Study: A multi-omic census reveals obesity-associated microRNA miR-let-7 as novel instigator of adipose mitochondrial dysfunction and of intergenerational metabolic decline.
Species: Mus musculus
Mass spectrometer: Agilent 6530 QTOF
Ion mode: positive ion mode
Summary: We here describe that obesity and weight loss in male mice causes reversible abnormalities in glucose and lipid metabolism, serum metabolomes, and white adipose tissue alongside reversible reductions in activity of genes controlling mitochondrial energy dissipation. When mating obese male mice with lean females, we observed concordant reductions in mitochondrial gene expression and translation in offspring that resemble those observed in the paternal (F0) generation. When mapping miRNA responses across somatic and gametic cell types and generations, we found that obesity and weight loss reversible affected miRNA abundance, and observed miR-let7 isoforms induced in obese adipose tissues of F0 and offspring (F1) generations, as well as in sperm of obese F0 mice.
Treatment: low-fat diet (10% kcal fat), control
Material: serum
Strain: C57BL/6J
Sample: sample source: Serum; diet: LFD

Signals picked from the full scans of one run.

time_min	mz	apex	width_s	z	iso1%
4.49	495.241	8.4e3	2	1	19
4.49	240.180	4.9e3	2	-	-
4.49	223.154	8.5e3	2	-	-
4.49	245.136	5.6e3	3	-	-
4.50	180.066	1.2e4	2	-	-
4.50	105.034	5.4e3	2	-	-
4.50	520.333	1.9e4	2	1	26
4.50	525.288	6.0e3	2	1	28
4.50	279.170	4.9e3	2	-	-
4.55	534.311	8.7e3	2	1	26
4.55	564.359	1.1e4	2	1	29
4.55	569.313	4.3e3	2	1	25
4.56	977.494	5.3e3	2	1	15
4.57	977.245	5.6e3	3	2	81
4.57	176.038	8.9e3	2	1	8
4.57	224.040	5.9e3	2	-	-
4.58	210.111	1.3e4	2	-	-
4.58	170.118	4.4e3	2	-	-
4.58	754.521	4.6e3	2	-	-
4.59	271.116	6.3e3	2	-	-
4.60	608.384	7.7e3	2	1	26
4.60	284.207	5.5e3	2	-	-
4.61	263.069	6.1e4	2	1	12
4.61	285.051	1.4e4	2	1	12
4.61	525.129	5.3e3	2	1	21
4.62	225.111	7.4e3	2	-	-
4.63	172.097	6.6e3	2	-	-
4.65	319.140	4.9e3	2	-	-
4.65	652.410	4.5e3	2	1	33
4.66	427.198	4.4e3	2	1	25
4.67	260.186	6.0e4	2	1	14
4.67	137.133	4.3e3	4	-	-
4.68	194.082	3.4e4	2	-	-
4.68	76.040	5.6e3	2	-	-
4.69	251.104	5.3e3	2	1	22
4.71	174.113	9.7e3	2	-	-
4.71	226.144	2.1e4	2	-	-
4.71	266.137	1.1e4	2	1	18
4.71	474.288	4.5e3	2	2	49
4.73	312.142	1.6e4	2	1	15
4.73	290.161	4.4e3	2	-	-
4.79	181.012	5.1e3	3	-	-
4.79	351.061	4.6e3	4	-	-
4.80	345.049	1.4e4	3	1	15
4.80	361.014	8.1e3	3	1	22
4.80	673.119	6.1e3	2	1	30
4.80	985.211	4.7e3	2	1	47
4.80	307.096	4.3e5	3	1	13
4.80	329.077	1.5e5	3	1	14
4.80	613.182	1.4e5	2	1	26
4.80	635.163	8.5e4	2	1	29
4.80	657.145	3.9e4	2	1	27
4.80	304.191	2.1e4	2	1	21
4.80	651.132	1.2e4	2	1	28
4.80	667.100	1.0e4	2	1	28
4.80	973.188	7.2e3	2	1	44
4.81	296.150	4.4e3	2	-	-
4.82	811.405	7.3e3	2	1	49
4.83	933.460	9.0e4	2	2	109
4.83	622.643	2.9e4	2	3	106
4.84	944.451	2.8e4	2	2	107
4.84	955.443	5.4e3	2	2	93
4.85	174.113	9.5e3	2	-	-
4.87	285.132	6.8e3	2	-	-
4.87	983.486	4.7e3	3	1	26
4.89	376.135	8.1e3	2	1	16
4.89	417.130	5.9e3	2	1	21
4.90	174.113	1.3e4	2	-	-
4.92	701.233	5.0e3	3	1	32
4.93	351.121	6.7e4	3	1	17
4.95	373.103	1.8e4	6	1	17
5.01	439.112	6.0e3	4	1	17
5.02	395.148	3.7e5	2	1	17
5.02	417.130	2.6e5	3	1	17
5.02	833.249	2.2e4	2	1	36
5.02	789.285	2.0e4	2	1	34
5.02	433.103	1.9e4	3	1	19
5.09	461.156	2.8e5	3	1	19
5.09	477.128	2.4e4	3	1	21
5.09	937.277	4.4e3	2	1	40
5.09	439.174	4.6e5	3	1	19
5.09	921.302	2.0e4	2	1	45
5.10	308.150	7.5e3	2	1	20
5.11	330.132	4.4e3	2	1	18
5.11	483.138	1.0e4	3	1	19
5.15	521.154	2.2e4	3	1	28
5.16	483.200	4.0e5	2	1	22
5.16	505.182	2.2e5	3	1	21
5.16	1009.354	9.6e3	2	1	46
5.19	163.133	4.4e3	2	1	11
5.21	527.227	3.8e5	3	1	24
5.21	549.208	2.0e5	3	1	24
5.21	544.252	4.0e4	3	1	26
5.21	565.181	2.0e4	3	1	25
5.23	121.051	3.7e4	16	1	8
5.23	922.010	1.5e4	15	1	23
5.24	571.252	2.1e5	2	1	25
5.24	593.234	1.3e5	2	1	26
5.24	588.279	9.7e4	2	1	25
5.24	609.207	1.4e4	2	1	27
5.25	615.217	3.3e4	2	-	-
5.25	631.189	5.0e3	3	1	27
5.28	615.276	8.5e4	2	1	28
5.28	632.304	8.3e4	2	1	29
5.28	637.259	7.2e4	2	1	30
5.28	659.242	2.0e4	1	-	-
5.28	653.232	8.0e3	3	1	33
5.29	207.159	3.2e4	2	1	12
5.29	229.141	1.5e4	2	1	12
5.29	224.185	1.3e4	2	1	13
5.31	660.306	1.1e4	2	-	-
5.31	697.259	4.9e3	2	1	35
5.32	676.331	5.8e4	2	1	30
5.32	681.286	4.4e4	3	1	29
5.34	725.312	2.2e4	2	1	32
5.34	703.327	1.6e4	2	-	-
5.34	720.357	2.9e4	3	1	39
5.36	747.351	4.8e3	1	-	-
5.37	764.383	1.0e4	2	1	33
5.37	183.101	7.1e3	2	-	-
5.37	769.338	6.4e3	3	1	44
5.44	244.154	1.7e5	2	1	13
5.44	227.128	1.6e5	2	1	13
5.44	249.110	1.2e5	3	1	13
5.44	265.084	1.3e4	3	1	16
5.44	165.090	9.8e3	2	1	11
5.46	100.075	6.0e3	3	-	-
5.48	191.070	3.8e4	2	1	13
5.48	209.082	1.9e4	2	1	13
5.49	271.155	3.0e5	2	1	15
5.49	77.039	4.4e3	7	-	-
5.50	288.181	3.1e5	2	1	15
5.50	293.137	2.3e5	2	1	15
5.50	309.110	2.0e4	2	1	15
5.51	202.143	4.6e3	2	-	-
5.53	332.208	5.4e5	2	1	18
5.53	337.163	3.0e5	2	1	17
5.53	315.181	1.6e5	2	1	18
5.53	353.136	2.6e4	2	1	16
5.54	190.085	4.8e3	2	-	-
5.56	376.234	5.4e5	2	1	20
5.56	381.189	2.3e5	2	1	18
5.56	359.207	7.9e4	2	1	22
5.56	397.163	2.4e4	2	1	21
5.56	221.083	4.3e3	2	-	-
5.57	302.158	4.7e3	3	1	15
5.58	420.261	4.8e5	2	1	22
5.58	425.216	1.2e5	2	1	22
5.58	403.233	3.8e4	2	1	21
5.58	441.189	2.2e4	2	1	20
5.59	447.258	1.8e4	2	1	23
5.60	464.286	2.9e5	2	1	22
5.60	469.241	6.0e4	2	1	25
5.60	485.214	1.7e4	2	1	25
5.61	508.312	1.5e5	2	1	25
5.61	513.267	3.1e4	2	1	27
5.61	529.241	9.1e3	2	1	30
5.61	491.285	7.2e3	2	1	22
5.61	557.294	1.2e4	2	1	30
5.62	552.337	6.2e4	2	1	29
5.62	596.363	2.3e4	2	1	29
5.64	244.191	1.0e4	2	-	-
5.64	640.389	7.3e3	2	1	25
5.64	266.173	6.7e3	2	1	19
5.64	226.179	5.4e3	2	-	-
5.66	202.144	4.5e3	2	-	-
5.70	406.203	4.6e3	2	1	34
5.71	274.274	2.1e4	2	1	19
5.73	175.075	7.5e3	2	1	15
5.73	193.086	4.9e3	2	-	-
5.88	365.277	9.4e3	2	1	26
5.88	343.295	9.4e3	2	1	31
5.90	228.269	6.0e4	2	1	17
5.92	256.301	2.8e4	2	1	19
6.02	404.228	5.8e3	2	1	21
6.02	302.306	4.8e3	2	-	-
6.02	360.202	1.0e4	2	-	-
6.03	316.175	9.6e3	2	1	20
6.04	603.195	7.7e3	3	1	33
6.04	228.195	4.8e3	4	-	-
6.04	250.177	4.9e3	4	1	20
6.05	277.106	4.7e3	2	1	15
6.07	647.221	7.1e3	4	1	37
6.11	227.126	3.3e4	2	1	12
6.11	205.144	1.4e4	2	1	12
6.11	87.044	7.5e3	2	-	-
6.12	155.106	9.9e3	2	-	-
6.13	373.274	5.3e3	2	-	-
6.14	426.321	4.5e3	2	1	40
6.15	233.153	5.6e3	2	1	24
6.18	340.357	5.3e3	2	1	25
6.19	304.300	5.5e3	2	-	-
6.20	256.300	7.0e4	2	1	19
6.24	158.154	2.6e4	2	1	12
6.26	244.134	4.5e4	2	1	19
6.26	188.071	1.1e4	2	1	10
6.26	340.358	5.7e3	3	1	23
6.32	393.308	4.9e3	2	1	21
6.32	371.327	4.8e3	2	-	-
6.34	298.348	6.3e3	2	1	24
